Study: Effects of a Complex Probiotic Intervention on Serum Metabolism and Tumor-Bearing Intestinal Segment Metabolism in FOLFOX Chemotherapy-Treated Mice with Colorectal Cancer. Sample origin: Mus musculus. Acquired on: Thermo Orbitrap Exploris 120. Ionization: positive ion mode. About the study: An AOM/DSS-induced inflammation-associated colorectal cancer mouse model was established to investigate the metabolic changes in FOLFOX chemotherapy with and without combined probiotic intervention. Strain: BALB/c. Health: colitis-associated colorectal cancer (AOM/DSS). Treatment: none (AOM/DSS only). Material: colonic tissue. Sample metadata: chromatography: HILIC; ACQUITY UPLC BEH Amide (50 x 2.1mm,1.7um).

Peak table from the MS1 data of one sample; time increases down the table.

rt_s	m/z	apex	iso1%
50	497.279	2.4e5	-
50	183.965	1.3e5	-
50	444.332	1.2e5	-
50	452.221	1.2e5	-
50	215.913	1.1e5	-
50	499.303	1.0e5	-
50	286.080	1.0e5	-
50	416.300	3.5e5	20
50	303.166	1.8e5	-
50	141.102	1.7e5	-
50	440.300	1.3e5	-
51	318.300	1.3e6	20
51	313.154	1.0e6	22
51	367.172	2.0e5	-
51	218.092	1.6e5	-
51	842.628	1.5e5	67
51	317.182	1.2e5	-
51	341.122	1.0e5	-
51	331.197	9.9e4	-
52	299.089	6.5e5	-
52	530.345	6.1e5	29
52	199.080	5.9e5	-
52	313.273	5.7e5	19
52	145.072	5.0e5	-
52	260.160	3.1e5	-
52	215.054	2.5e5	-
52	502.314	1.5e5	-
52	73.040	1.4e5	-
52	116.045	1.3e5	-
52	102.066	1.2e5	-
52	507.269	1.5e6	26
52	523.243	1.1e6	26
52	449.266	6.8e5	25
52	235.119	5.7e5	-
52	371.229	2.4e5	-
52	545.225	2.4e5	-
53	318.148	7.6e5	17
53	180.086	7.5e5	-
53	175.082	4.8e5	-
53	197.064	3.4e5	-
53	529.251	1.5e5	-
53	103.050	1.1e5	-
54	124.024	3.2e5	-
54	273.090	2.9e5	-
54	356.104	2.4e5	-
54	340.129	1.2e5	-
54	201.087	1.7e6	9
54	154.097	1.1e6	7
54	240.095	1.0e6	-
54	256.069	9.9e5	-
54	262.139	5.4e5	-
54	169.059	4.7e5	-
54	125.038	3.4e5	-
54	142.035	3.0e5	-
54	216.072	2.2e5	-
54	302.305	1.8e5	-
54	483.272	1.8e5	-
54	776.577	1.1e5	-
55	288.155	9.3e5	13
55	463.282	3.2e5	28
55	339.137	1.8e5	-
55	290.134	1.7e5	-
55	158.012	1.6e5	-
55	166.086	1.4e5	-
55	384.195	1.4e5	-
55	253.093	1.3e5	-
55	357.213	1.1e5	-
56	87.055	4.1e5	-
56	326.111	3.3e5	-
56	310.137	2.2e5	-
56	498.319	1.7e5	-
56	340.107	1.0e5	-
56	170.092	3.7e5	-
56	168.954	1.3e5	-
56	120.055	1.3e5	-
56	271.140	1.3e5	-
56	74.099	1.1e5	-
57	186.221	1.2e6	12
57	107.967	4.8e5	-
57	100.039	2.8e5	-
57	341.073	2.1e5	-
57	158.972	1.5e5	-
57	286.080	1.3e5	-
57	176.082	1.2e5	-
57	379.028	1.2e5	-
57	250.956	1.2e5	-
58	139.915	4.5e5	-
58	413.247	1.6e5	-
58	244.129	1.0e6	10
58	184.928	1.6e5	-
58	492.345	1.3e5	-
58	200.902	1.0e5	-
59	326.088	4.1e5	16
59	119.081	3.8e5	-
59	168.025	3.5e5	-
59	184.003	3.5e5	-
59	238.118	1.7e5	-
59	594.413	1.3e5	36
59	89.107	1.2e5	-
59	234.108	1.0e5	-
60	151.061	8.2e5	-
60	150.112	4.5e5	-
60	283.103	3.8e5	-
60	439.143	3.0e5	25
60	112.050	2.2e5	-
60	321.059	1.7e5	-
60	305.085	1.1e5	-
60	272.160	7.6e5	13
60	126.102	2.9e5	-
60	388.269	1.2e5	-
60	138.055	1.1e5	-
61	232.129	1.6e6	10
61	254.111	7.0e5	-
61	270.085	6.7e5	-
61	122.081	5.3e5	-
61	183.061	4.7e5	-
61	123.941	4.5e5	-
61	72.081	3.0e5	-
61	200.996	2.6e5	-
61	188.176	1.7e5	-
61	224.892	1.4e5	-
61	294.142	1.1e5	-
61	204.134	1.1e5	-
62	140.002	9.1e5	-
62	199.999	5.5e5	-
62	158.165	4.7e5	-
62	113.046	3.2e5	-
62	167.048	3.2e5	-
62	516.233	1.8e5	28
62	310.116	1.8e5	-
62	500.259	1.3e5	-
62	208.918	1.3e5	-
62	137.107	1.1e5	-
63	88.050	3.3e5	-
63	508.192	9.8e4	-
63	181.028	1.0e6	8
63	178.071	2.4e5	-
63	327.135	1.1e5	-
63	132.077	1.0e5	-
63	227.102	9.9e4	-
64	130.159	1.0e6	10
64	184.064	6.5e5	-
64	245.113	5.5e5	-
64	300.095	4.7e5	-
64	284.121	3.8e5	-
64	139.050	2.5e5	-
64	375.130	2.5e5	-
64	114.091	2.1e5	-
64	393.225	1.8e5	-
64	343.108	1.5e5	-
64	466.329	1.4e5	-
64	222.020	1.4e5	-
64	239.102	1.1e5	-
65	136.062	1.9e6	6
65	407.240	7.8e5	25
65	162.066	6.4e5	-
65	163.050	3.9e5	-
65	350.211	3.7e5	23
65	305.153	3.7e5	18
65	226.080	1.6e5	-
65	409.199	1.6e5	-
65	154.134	9.8e4	-
65	423.214	6.9e5	24
65	96.922	4.1e5	-
65	112.896	3.4e5	-
65	267.072	3.3e5	-
65	89.071	2.5e5	-
65	204.097	2.5e5	-
65	361.992	2.2e5	-
65	398.290	2.2e5	-
65	235.107	1.9e5	-
65	489.214	1.5e5	-
65	98.919	1.4e5	-
65	242.054	1.4e5	-
65	258.145	1.3e5	-
65	114.893	1.2e5	-
65	391.188	1.1e5	-
65	473.241	1.1e5	-
66	335.221	5.9e5	21
66	317.211	4.6e5	23
66	222.097	4.3e5	-
66	244.079	3.9e5	-
66	260.053	3.3e5	-
66	80.948	2.8e5	-
66	346.018	1.4e5	-
66	218.081	1.3e5	-
66	377.966	1.3e5	-
66	161.071	1.1e5	-
67	156.984	2.6e5	-
67	79.230	2.4e5	-
67	186.076	2.2e5	-
67	79.008	2.1e5	-
67	79.451	1.7e5	-
67	323.109	1.6e5	-
67	316.042	1.2e5	-
67	650.439	1.0e5	-
67	733.996	1.0e6	-
67	731.999	8.8e5	-
67	739.101	8.3e5	-
67	735.993	7.8e5	-
